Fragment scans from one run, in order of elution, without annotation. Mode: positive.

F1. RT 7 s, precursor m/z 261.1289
weak: 201.015; 191.173; 178.952; 178.010; 172.975; 157.029; 155.073; 154.989; 149.879; 132.115; 113.057; 98.975; 89.064 | medium: 200.973 | strong: 261.129

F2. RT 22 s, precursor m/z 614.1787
medium: 597.455 | strong: 614.182; 614.171

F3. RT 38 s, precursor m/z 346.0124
medium: 329.216; 329.003; 328.998; 302.035; 302.016; 284.014; 258.031; 243.005 | strong: 346.014; 346.009

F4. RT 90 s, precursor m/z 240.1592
medium: 223.168 | strong: 180.980; 180.972; 127.087; 127.081; 84.089

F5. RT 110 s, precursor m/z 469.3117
medium: 368.201; 366.782; 366.168; 326.211; 239.146; 214.098; 185.070; 184.072; 184.067; 59.061 | strong: 469.318; 469.306

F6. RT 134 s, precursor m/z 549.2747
weak: 504.759; 489.249; 126.090 | medium: 526.299; 506.230; 488.225 | strong: 549.283; 549.273

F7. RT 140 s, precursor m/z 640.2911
medium: 542.331; 542.318; 542.305 | strong: 640.299; 640.292

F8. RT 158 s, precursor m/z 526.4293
weak: 113.138 | medium: 524.792; 509.418; 509.402; 509.396; 400.338; 327.195 | strong: 526.434; 526.424

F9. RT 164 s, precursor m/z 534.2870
medium: 517.215; 496.322 | strong: 534.284

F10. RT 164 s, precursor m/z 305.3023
weak: 59.074 | medium: 288.146; 222.964; 200.181; 114.070; 113.059 | strong: 305.301

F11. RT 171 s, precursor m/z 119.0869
medium: 102.125; 100.979; 91.053; 90.935; 87.104; 87.098; 79.059; 77.038 | strong: 119.086; 91.055

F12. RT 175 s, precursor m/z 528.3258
medium: 511.336; 511.307; 495.332; 184.078 | strong: 528.328; 528.321

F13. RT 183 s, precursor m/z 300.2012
medium: 283.267; 265.177; 242.147; 177.112; 89.067; 89.059 | strong: 300.197; 283.175; 283.170

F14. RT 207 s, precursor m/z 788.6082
medium: 623.060; 606.347 | strong: 788.616; 788.604

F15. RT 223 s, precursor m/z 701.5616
medium: 684.393; 639.445; 627.560; 613.913; 379.225; 373.098 | strong: 701.565

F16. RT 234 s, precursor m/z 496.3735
medium: 479.418; 409.206; 283.172; 88.112 | strong: 496.379

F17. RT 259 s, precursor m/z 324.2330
medium: 307.248; 307.196; 279.170; 279.161; 279.156; 223.113; 205.088; 149.026; 59.057 | strong: 324.231

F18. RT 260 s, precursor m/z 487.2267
medium: 427.331; 59.062 | strong: 487.230; 487.224

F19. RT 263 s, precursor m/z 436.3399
medium: 419.369; 391.292; 391.281; 391.269; 149.023 | strong: 436.342; 436.336

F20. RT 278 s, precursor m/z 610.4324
medium: 557.379; 417.385; 417.368; 417.359 | strong: 610.435; 610.424

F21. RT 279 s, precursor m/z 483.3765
medium: 475.370; 474.874; 474.868; 474.856; 466.366; 340.209 | strong: 483.376; 483.370

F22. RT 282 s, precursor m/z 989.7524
medium: 927.699; 901.880; 886.552; 883.933; 882.812; 878.736; 876.898; 869.858; 868.063; 867.997; 845.931; 705.658; 599.312; 595.989; 546.211 | strong: 989.761; 989.752; 989.738

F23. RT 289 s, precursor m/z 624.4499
medium: 607.415; 431.400; 431.394; 431.376; 295.099; 165.090 | strong: 624.453; 624.446

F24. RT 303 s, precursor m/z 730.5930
medium: 677.388; 670.767; 668.909; 656.880; 646.424; 645.067; 637.906; 626.124; 535.048; 518.890; 213.152; 89.068 | strong: 730.597; 730.585

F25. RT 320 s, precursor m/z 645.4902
weak: 184.074 | strong: 645.489; 645.482

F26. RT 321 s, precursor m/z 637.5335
medium: 637.984; 637.945; 637.513; 637.506; 637.442; 637.292 | strong: 637.973; 637.956; 637.527; 637.495; 637.485; 637.474; 637.463; 637.453

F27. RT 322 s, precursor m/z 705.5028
medium: 643.933; 643.764; 643.281; 643.087; 623.853; 621.554; 599.827; 599.723; 580.861; 184.068 | strong: 705.507

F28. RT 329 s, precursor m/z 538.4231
medium: 536.504; 521.172; 521.133; 521.101; 505.106; 505.096; 417.031; 283.051; 281.058 | strong: 538.424

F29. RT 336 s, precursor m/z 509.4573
medium: 492.433; 240.148 | strong: 509.461; 509.455

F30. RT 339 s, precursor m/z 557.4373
weak: 557.822; 557.792; 557.619; 557.582 | medium: 557.929; 557.916; 557.902; 557.862; 557.469; 557.382; 557.329 | strong: 557.462; 557.452; 557.442; 557.432; 557.419; 557.405

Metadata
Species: Homo sapiens
Preparation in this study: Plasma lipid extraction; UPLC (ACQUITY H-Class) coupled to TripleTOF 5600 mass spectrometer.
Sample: material: plasma
Dataset: Comparable plasma lipid changes in patients with high-grade cervical intraepithelial neoplasia and patients with cervical cancer
MassIVE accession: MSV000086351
